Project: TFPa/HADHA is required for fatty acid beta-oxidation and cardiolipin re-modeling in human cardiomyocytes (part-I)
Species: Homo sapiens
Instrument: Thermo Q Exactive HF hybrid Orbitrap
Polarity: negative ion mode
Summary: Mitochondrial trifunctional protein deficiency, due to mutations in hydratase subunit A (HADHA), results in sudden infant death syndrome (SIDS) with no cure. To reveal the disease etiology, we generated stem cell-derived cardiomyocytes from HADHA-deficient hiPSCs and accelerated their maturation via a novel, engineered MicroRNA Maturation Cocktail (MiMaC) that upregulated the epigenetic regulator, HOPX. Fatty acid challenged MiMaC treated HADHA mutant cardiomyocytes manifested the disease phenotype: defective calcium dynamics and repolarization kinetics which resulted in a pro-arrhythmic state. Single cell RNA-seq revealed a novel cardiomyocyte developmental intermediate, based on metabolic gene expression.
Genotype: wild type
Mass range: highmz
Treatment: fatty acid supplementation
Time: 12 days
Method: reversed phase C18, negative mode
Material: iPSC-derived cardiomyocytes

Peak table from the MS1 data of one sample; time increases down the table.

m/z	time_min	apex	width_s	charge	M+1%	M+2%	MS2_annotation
1669.048	4.45	2.5e5	5	-	-	-
1604.114	4.45	2.4e5	2	1	98	55
1444.012	4.45	1.9e5	2	1	71	38
1641.097	4.45	1.8e5	4	1	99	49
1665.096	4.46	2.8e5	2	1	100	61
1634.074	4.47	1.9e6	2	1	98	54
1691.119	4.47	3.1e5	2	1	103	62
1697.085	4.47	1.4e6	2	1	95	55
1719.065	4.47	3.6e5	2	1	95	57
1470.027	4.47	3.1e5	2	1	77	42
1660.096	4.47	1.1e5	2	1	105	65
1673.085	4.49	5.7e5	3	1	101	59
1622.063	4.49	4.8e5	3	1	113	71
1616.095	4.49	2.0e5	3	1	110	68
1572.049	4.49	2.0e5	3	1	87	-
1566.075	4.49	1.5e5	4	1	99	-
1590.073	4.49	1.4e5	3	1	86	-
1496.044	4.50	1.3e6	2	1	86	44
1559.053	4.50	5.5e5	3	1	92	47
1612.080	4.50	3.6e5	3	1	41	-
1598.064	4.50	2.2e5	6	1	93	49
1695.064	4.50	2.1e5	4	1	108	-
1644.035	4.50	1.9e5	3	1	116	-
1581.034	4.50	1.6e5	3	-	-	-
1509.037	4.50	1.3e5	4	1	86	51
1535.052	4.50	1.2e5	5	1	97	-
1746.086	4.50	1.0e5	4	1	81	-
1585.068	4.51	2.7e5	3	1	100	52
1671.064	4.51	2.2e5	3	1	63	-
1701.106	4.51	1.6e5	4	1	39	-
1676.098	4.51	1.5e5	4	1	35	11
1651.093	4.51	1.2e5	3	-	-	-
1607.050	4.51	9.6e4	3	-	-	-
1693.039	4.53	9.4e4	3	-	-	-
1621.041	4.55	1.0e5	6	-	-	-
1568.092	4.56	2.4e5	2	1	99	-
1574.061	4.56	1.5e5	3	1	88	47
1596.038	4.56	1.1e5	3	1	97	-
1590.073	4.56	1.3e5	2	1	94	-
1561.077	4.59	1.0e5	3	1	90	-
1511.080	4.59	1.9e5	2	1	95	-
1465.076	4.59	1.2e5	1	1	75	-
1535.069	4.59	1.0e5	2	1	93	73
1543.151	4.59	9.5e4	2	1	83	41
1489.096	4.60	4.6e5	2	1	92	58
1476.101	4.60	4.8e5	2	1	98	52
1463.081	4.60	1.2e5	5	-	-	-
1532.136	4.61	4.8e5	4	1	84	43
1440.106	4.61	3.3e5	4	1	94	69
1446.613	4.61	1.3e5	3	2	182	-
1319.038	4.61	1.2e5	4	1	90	41
1450.134	4.61	1.9e6	4	-	-	-
1452.140	4.61	8.5e5	4	-	-	-
1546.152	4.61	3.7e5	4	1	91	45
1468.145	4.61	2.2e5	4	1	38	11
1810.909	4.61	1.7e5	3	1	45	23
1811.406	4.61	1.3e5	3	-	-	-
1797.899	4.61	9.2e4	3	2	179	-
1817.926	4.61	1.1e5	3	-	-	-
1808.424	4.62	1.2e5	3	2	246	-
1464.150	4.63	4.6e6	4	1	90	45
1453.143	4.63	2.8e5	4	1	27	-
1451.137	4.63	1.8e6	4	-	-	-
1517.127	4.63	3.8e5	4	1	112	68
1815.932	4.63	1.8e5	3	2	120	-
1842.919	4.63	1.1e5	3	1	78	-
1503.112	4.64	1.7e5	4	1	94	-
1590.132	4.65	1.1e6	3	1	90	49
1672.138	4.65	1.4e5	2	1	91	57
1614.138	4.65	9.7e4	5	1	82	49
1539.110	4.67	2.5e5	2	1	75	35
1515.113	4.68	4.4e5	2	1	92	-
1537.095	4.68	2.3e5	3	1	91	-
1701.118	4.68	1.1e5	2	1	93	54
1648.078	4.69	2.0e5	2	1	105	-
1619.110	4.69	1.4e5	2	-	-	-
1652.105	4.69	1.1e5	2	1	44	18
1672.071	4.69	1.5e5	2	1	78	62
1626.097	4.70	3.2e5	2	1	92	51
1651.100	4.70	2.0e5	2	-	-	-
1594.104	4.70	1.5e5	2	1	83	-
1618.108	4.70	1.3e5	2	-	-	-
1518.074	4.70	5.5e5	2	1	94	51
1670.052	4.70	1.1e5	2	1	96	-
1620.121	4.70	1.1e5	2	1	61	-
1624.073	4.70	1.0e5	4	-	-	-
1286.757	4.70	2.9e5	1	1	76	33
1259.738	4.71	3.8e5	3	1	77	63
1542.056	4.71	3.2e5	3	1	55	-
1262.741	4.72	1.3e5	3	-	-	-
1207.770	4.72	8.1e5	3	1	71	30
1540.054	4.72	6.0e5	3	1	85	-
1470.077	4.72	3.2e5	2	1	79	43
1565.063	4.72	1.2e5	3	-	-	-
1456.060	4.72	9.8e4	3	1	98	43
1243.743	4.72	9.4e4	3	1	81	63
1622.053	4.73	1.1e5	3	1	98	-
1493.133	4.73	1.7e5	2	1	88	44
1233.785	4.73	4.5e5	3	1	72	30
1563.110	4.73	2.2e5	3	1	73	-
1566.068	4.77	1.3e5	5	1	92	81
1544.086	4.78	1.9e5	3	1	85	42
1645.129	4.79	2.5e5	2	1	94	52
1701.116	4.79	1.5e5	2	1	97	58
1522.108	4.79	1.2e5	3	1	90	52
1727.131	4.79	1.2e5	2	1	91	48
1259.801	4.79	7.1e5	3	1	74	32
1802.154	4.79	1.4e5	2	1	106	64
1776.139	4.80	1.1e5	2	-	-	-
1452.042	4.80	1.0e5	2	-	-	-
1619.111	4.80	3.9e5	3	-	-	-
1777.143	4.80	1.5e5	2	1	68	38
1594.104	4.80	1.6e5	6	-	-	-
1478.059	4.80	1.1e5	2	1	87	41
1751.130	4.80	1.1e5	2	1	106	68
1453.046	4.80	9.4e4	2	-	-	-
1669.127	4.81	5.0e5	2	1	105	57
1695.143	4.81	3.5e5	2	1	103	56
1528.075	4.82	3.2e5	3	1	96	53
1558.106	4.82	2.8e5	5	1	95	-
1502.059	4.82	2.7e5	3	1	98	50
1254.767	4.82	2.4e5	3	1	80	34
1598.093	4.82	1.6e5	3	1	96	77
1573.125	4.83	6.0e5	5	-	-	-
1626.141	4.83	2.9e5	4	-	-	-
1227.748	4.83	2.9e5	3	1	78	64
1690.124	4.83	2.2e5	5	1	100	59
1545.162	4.83	2.0e5	3	1	97	48
1704.139	4.83	2.0e5	4	1	105	65
1608.122	4.83	1.7e6	4	1	97	52
1627.136	4.83	9.8e4	4	-	-	-
1622.136	4.84	4.3e6	4	1	96	52
1981.897	4.85	1.5e5	2	2	231	-
1620.121	4.87	1.3e6	3	1	100	-
1572.121	4.87	6.7e5	5	-	-	-
1642.105	4.87	2.2e5	3	1	92	48
1570.103	4.88	2.8e5	3	1	98	-
1645.125	4.88	2.4e5	2	-	-	-
1595.109	4.88	1.5e5	6	-	-	-
1634.137	4.88	2.3e5	2	1	107	57
1646.134	4.88	5.1e5	2	1	83	-
1678.125	4.88	9.8e4	3	1	88	85
1584.121	4.89	3.1e5	2	1	102	46
1671.141	4.89	1.3e5	2	1	101	58
1596.120	4.90	6.4e5	4	1	99	-
1674.168	4.90	2.3e5	2	1	96	54
1534.102	4.90	1.5e5	2	1	94	45
1618.101	4.90	1.1e5	2	-	-	-
1660.154	4.90	1.1e5	2	1	97	53
1505.075	4.90	9.3e4	3	1	64	-
1611.140	4.90	5.0e5	3	1	52	21
1625.155	4.91	1.2e6	3	1	51	21
1959.908	4.91	1.1e5	3	1	52	-
1959.406	4.91	1.0e5	2	1	80	36
1656.141	4.93	2.0e5	4	1	91	57
1574.138	4.93	5.3e6	3	1	95	49
1560.122	4.93	1.7e6	4	1	96	49
1551.103	4.93	1.3e5	5	1	79	40
1533.162	4.93	1.1e5	3	1	76	-
1908.889	4.95	1.2e5	2	2	209	-
1496.070	4.95	2.0e6	3	1	92	47
1546.105	4.96	1.8e6	3	1	91	-
1253.773	4.96	6.3e5	4	1	74	29
1313.794	4.96	3.0e5	4	1	74	36
1507.095	4.97	1.9e6	2	1	89	45
1489.049	4.97	9.5e5	3	1	88	46
1529.062	4.97	4.0e5	3	-	-	-
1478.023	4.97	2.7e5	3	1	85	41
1589.095	4.97	2.2e5	3	1	87	52
1568.088	4.97	2.0e5	3	1	96	-
1528.057	4.98	4.2e5	3	-	-	-
1500.075	4.98	1.4e7	2	1	88	42
1539.084	4.98	2.0e6	3	1	95	49
1522.085	4.98	6.8e5	5	1	97	51
1578.092	4.98	5.2e5	4	1	89	48
1600.156	4.98	4.2e5	2	1	93	47
1586.139	4.98	2.1e5	3	1	84	49
1424.023	4.98	1.5e5	3	1	80	42
1474.035	4.98	1.0e5	2	1	86	39
1500.299	4.98	9.3e4	2	1	95	42
1533.112	4.99	1.2e6	2	1	94	46
1562.064	4.99	1.5e5	2	1	58	46
1526.098	4.99	1.4e5	3	-	-	-
1594.106	4.99	1.9e5	3	1	91	-
1623.143	4.99	1.2e5	4	-	-	-
1572.121	5.00	1.3e6	3	1	93	-
1626.169	5.00	5.0e5	3	1	101	53
1527.100	5.00	9.8e4	3	-	-	-
1515.064	5.01	7.9e5	2	1	97	49
1612.155	5.01	2.4e5	3	1	90	48
1548.101	5.02	2.1e6	2	1	96	48
1554.074	5.02	9.5e5	3	1	92	52
1576.047	5.02	1.9e5	4	1	107	-
1630.102	5.02	1.6e5	4	1	93	58
1280.831	5.02	1.4e5	4	1	43	-
1530.056	5.03	1.6e6	3	1	96	49
1279.828	5.03	1.8e5	4	-	-	-
1533.062	5.04	2.3e5	1	-	-	-
1552.030	5.04	2.5e5	3	1	105	-
1480.041	5.04	5.3e5	2	1	95	47
1604.108	5.04	1.5e5	9	1	90	50
1512.046	5.05	2.3e5	2	1	102	53
1504.055	5.05	1.8e5	4	1	87	-
1502.017	5.05	1.1e5	2	1	90	-
1472.072	5.05	9.4e4	2	1	96	54
1498.085	5.06	2.2e5	5	-	-	-
1499.089	5.07	2.2e5	5	-	-	-
1576.131	5.08	2.0e5	3	1	87	51
1590.150	5.08	2.6e5	3	1	98	57
1594.142	5.09	4.0e5	3	1	93	55
1676.148	5.09	1.0e5	3	1	100	61
1608.159	5.09	6.6e5	3	1	98	59
1626.170	5.09	4.5e5	3	1	102	56
1612.155	5.09	3.5e5	3	1	83	40
1557.112	5.09	1.7e5	5	-	-	-
1602.118	5.09	1.0e5	6	1	89	-
1506.092	5.11	4.0e5	3	1	95	47
1524.102	5.11	7.4e5	3	1	97	47
1622.145	5.11	1.3e5	7	-	-	-
1482.055	5.12	2.4e5	3	1	88	44
1606.119	5.12	1.3e5	4	1	83	-
1634.178	5.12	1.1e5	4	1	105	-
1277.811	5.13	5.3e5	3	1	73	32
1620.143	5.14	9.3e4	5	1	84	-
1551.122	5.15	1.6e5	2	-	-	-
1581.128	5.15	1.3e5	5	1	76	-
1610.175	5.17	1.2e5	2	1	94	-
1530.113	5.17	1.0e5	2	-	-	-
1558.122	5.17	9.7e4	7	1	55	32
1636.185	5.17	9.2e4	5	1	91	74
1568.167	5.18	1.2e5	2	1	98	-
1464.079	5.19	8.8e5	2	1	93	47
1506.090	5.19	2.7e5	4	1	92	-
1514.071	5.19	2.3e5	6	1	72	-
1546.087	5.19	9.7e4	1	1	100	-
1490.098	5.19	1.1e6	3	1	97	50
1468.014	5.21	1.1e6	4	1	96	49
1488.041	5.21	3.5e5	3	1	92	-
1512.062	5.21	3.2e5	4	1	80	-
1612.159	5.21	2.7e5	2	1	105	59
1369.052	5.21	2.6e5	3	1	91	-
1468.116	5.21	2.2e5	2	1	81	43
1397.002	5.21	1.8e5	3	1	64	30
1562.076	5.21	1.1e5	4	-	-	-
1496.062	5.21	9.8e4	3	1	99	-
1330.083	5.21	9.7e4	3	-	-	-
1446.033	5.22	3.1e7	3	1	91	44	C82H147N2O14P2-
1446.246	5.22	2.2e5	2	1	94	44
1445.819	5.22	1.9e5	3	1	91	41
1453.111	5.23	4.1e6	3	1	92	44
1261.815	5.23	2.7e6	4	1	72	29
1516.110	5.23	6.5e5	3	1	88	47
1985.329	5.23	2.0e5	3	1	108	68
1371.062	5.23	1.6e5	3	1	35	-
1472.049	5.26	1.0e7	3	1	93	46
1532.105	5.26	1.1e6	3	1	92	48
1235.799	5.26	9.3e5	4	1	64	29
1490.060	5.26	2.5e5	2	-	-	-
1520.218	5.26	2.1e5	3	1	95	53
1483.142	5.26	1.3e5	3	-	-	-
1494.027	5.27	2.8e5	3	1	105	52
1599.210	5.27	1.9e5	2	1	87	53
1542.126	5.27	1.5e5	3	1	110	52
1479.127	5.27	2.3e6	3	1	92	47
1558.120	5.28	1.2e6	2	1	95	50
1540.078	5.28	1.8e5	3	1	82	-
1590.106	5.29	2.1e5	3	1	105	58
1538.076	5.29	1.3e5	4	1	86	-
1493.115	5.29	1.2e5	3	1	47	-
1395.065	5.29	1.2e5	3	1	104	46
1498.064	5.29	8.9e6	3	1	95	48	C86H151N2O14P2-
1516.073	5.29	3.3e5	2	1	90	46
1520.044	5.29	3.2e5	2	1	101	48
1457.078	5.29	2.9e5	5	-	-	-
1510.163	5.29	1.2e5	2	1	65	-
1523.175	5.29	2.2e5	2	1	100	40
1602.167	5.30	2.6e5	3	1	90	52
1524.079	5.30	2.4e5	3	1	87	-
1588.160	5.30	1.0e5	3	1	83	-
1482.091	5.31	5.1e6	3	1	91	45
1564.090	5.31	2.4e5	4	1	99	58
1574.135	5.31	2.1e5	4	1	93	67
1503.086	5.31	1.2e5	6	-	-	-
1348.077	5.31	9.3e4	3	1	82	44
1448.049	5.32	7.1e5	3	1	92	45
1527.141	5.33	3.0e6	3	1	50	-
1526.138	5.34	3.2e6	3	-	-	-
1512.122	5.34	1.3e6	3	1	92	44
1432.075	5.34	9.7e5	2	1	90	41
1529.144	5.34	5.4e5	3	1	31	11
1456.075	5.34	3.1e5	5	-	-	-
1594.123	5.34	1.9e5	3	1	85	49
1608.140	5.34	1.8e5	3	1	91	55
1522.111	5.34	1.0e5	3	1	80	-
1504.095	5.34	9.4e4	3	1	50	-
1398.031	5.34	1.4e5	2	1	83	35
1628.186	5.34	1.0e5	3	1	107	58
1508.106	5.35	4.9e5	4	1	92	-
1552.153	5.35	1.9e6	2	1	94	49
1538.138	5.35	8.8e5	2	1	94	45
1458.089	5.35	6.0e5	2	1	87	44
1238.772	5.35	2.2e5	3	1	80	34
1556.131	5.35	1.4e5	7	1	44	-
1620.139	5.35	1.3e5	2	1	85	60
1634.155	5.35	1.1e5	2	1	88	54
1211.753	5.37	2.5e5	3	1	83	66
1646.155	5.37	1.5e5	3	-	-	-
1582.179	5.41	6.3e5	5	1	24	-
1568.167	5.41	1.3e5	5	-	-	-
1578.168	5.41	1.2e7	4	1	95	49
1550.117	5.41	1.1e5	4	-	-	-
1500.102	5.41	9.7e4	5	-	-	-
1564.154	5.42	2.5e6	5	1	95	49
1660.172	5.43	2.3e5	6	1	97	53
1496.106	5.43	1.3e5	3	1	91	49
1647.159	5.43	1.4e5	6	1	54	23
1628.183	5.44	1.1e6	2	1	99	-
1552.132	5.44	4.2e5	4	-	-	-
1614.168	5.44	4.1e5	3	1	99	-
1554.135	5.44	3.1e5	3	-	-	-
1450.085	5.44	1.0e5	3	1	87	40
1604.184	5.45	1.3e6	3	1	95	50
1590.170	5.45	5.6e5	3	1	98	48
1553.136	5.45	3.8e5	4	-	-	-
1274.041	5.46	1.6e5	3	1	85	39
1678.201	5.46	1.5e5	3	1	100	88
1602.152	5.46	1.5e5	4	1	98	-
1654.200	5.47	6.7e5	3	1	95	56
1330.066	5.47	3.9e5	3	1	90	41
1640.186	5.47	3.5e5	3	1	98	51
1304.051	5.47	1.8e5	3	1	82	37
1228.020	5.47	1.2e5	3	1	84	40
1558.112	5.47	1.1e5	6	-	-	-
1286.040	5.48	5.4e5	3	1	91	41
1630.196	5.48	1.1e6	4	1	97	53
1616.184	5.48	5.8e5	3	1	93	50
1534.121	5.48	4.2e5	3	1	99	52
1262.041	5.48	9.1e5	2	1	83	35
1608.177	5.48	9.7e4	5	1	61	-
1510.122	5.49	6.3e5	4	1	88	44
1698.188	5.49	1.2e5	3	1	93	51
1254.036	5.50	6.4e5	3	1	83	35
1466.054	5.51	9.9e4	3	1	72	-
1442.059	5.51	3.4e5	3	1	90	23
1476.103	5.52	5.3e5	3	1	91	42
1502.117	5.53	1.4e6	3	1	92	45
1434.055	5.53	8.1e5	2	1	90	41	C78H151N2O16P2-
1456.040	5.53	1.9e5	2	1	77	41
1444.127	5.53	1.8e5	2	1	101	47
1584.121	5.53	1.7e5	4	1	102	59
1454.056	5.53	1.5e5	2	1	95	-
1468.073	5.53	1.2e5	3	1	85	43
1522.121	5.53	1.4e5	3	1	91	48
1304.051	5.53	1.0e5	2	1	80	-
1527.120	5.54	4.0e5	5	1	76	-
1506.055	5.54	2.6e5	3	1	93	38
1634.134	5.54	1.7e5	3	-	-	-
1484.070	5.55	1.7e6	3	1	91	46
1494.132	5.55	2.0e5	2	1	109	54
1526.118	5.55	4.3e5	4	-	-	-
1635.137	5.55	1.6e5	3	1	57	28
1552.131	5.56	2.3e6	3	1	98	53
1504.075	5.56	2.1e5	2	1	112	-
1493.078	5.56	2.8e5	5	-	-	-
1580.157	5.56	1.8e5	5	-	-	-
1534.085	5.59	1.0e7	3	1	94	49
1556.063	5.59	8.4e5	5	1	100	53
1578.148	5.59	3.6e5	5	1	100	-
1492.074	5.59	3.3e5	5	-	-	-
1330.066	5.59	2.9e5	2	1	86	42
1281.801	5.59	2.6e5	5	1	71	-
1529.134	5.59	2.0e5	7	-	-	-
1341.826	5.59	1.6e5	4	1	64	-
1307.820	5.59	1.5e5	5	1	89	40
1367.841	5.59	9.5e4	5	1	82	36
1413.078	5.59	9.3e4	4	1	93	53
1510.086	5.59	2.6e6	3	1	93	46
1560.099	5.59	6.7e5	4	1	93	49
1484.106	5.61	6.0e5	3	1	93	-
1532.067	5.62	4.8e5	3	1	97	-
1487.092	5.62	4.0e5	4	1	49	17
1559.077	5.62	1.8e5	5	-	-	-
1582.080	5.62	1.3e5	3	1	107	-
1460.108	5.62	2.4e5	2	1	88	46
1508.065	5.63	9.9e4	3	1	94	-
1518.087	5.65	6.9e5	4	1	86	-
1517.075	5.65	3.1e5	4	-	-	-
1333.836	5.65	2.6e5	4	1	77	38
1468.097	5.65	2.3e5	4	1	99	-
1540.070	5.65	2.0e5	3	1	93	67
1536.136	5.65	1.8e5	5	1	89	66
1544.104	5.65	1.5e5	2	1	87	-
1393.857	5.65	1.5e5	4	1	75	34
1516.071	5.66	3.5e5	4	-	-	-
1547.164	5.67	1.1e5	8	-	-	-
1494.095	5.67	2.2e6	4	1	94	47
1524.075	5.67	8.1e5	4	1	96	69
1398.086	5.67	1.1e5	4	-	-	-
1577.131	5.67	1.1e5	4	-	-	-
1279.825	5.67	1.0e5	5	1	76	33
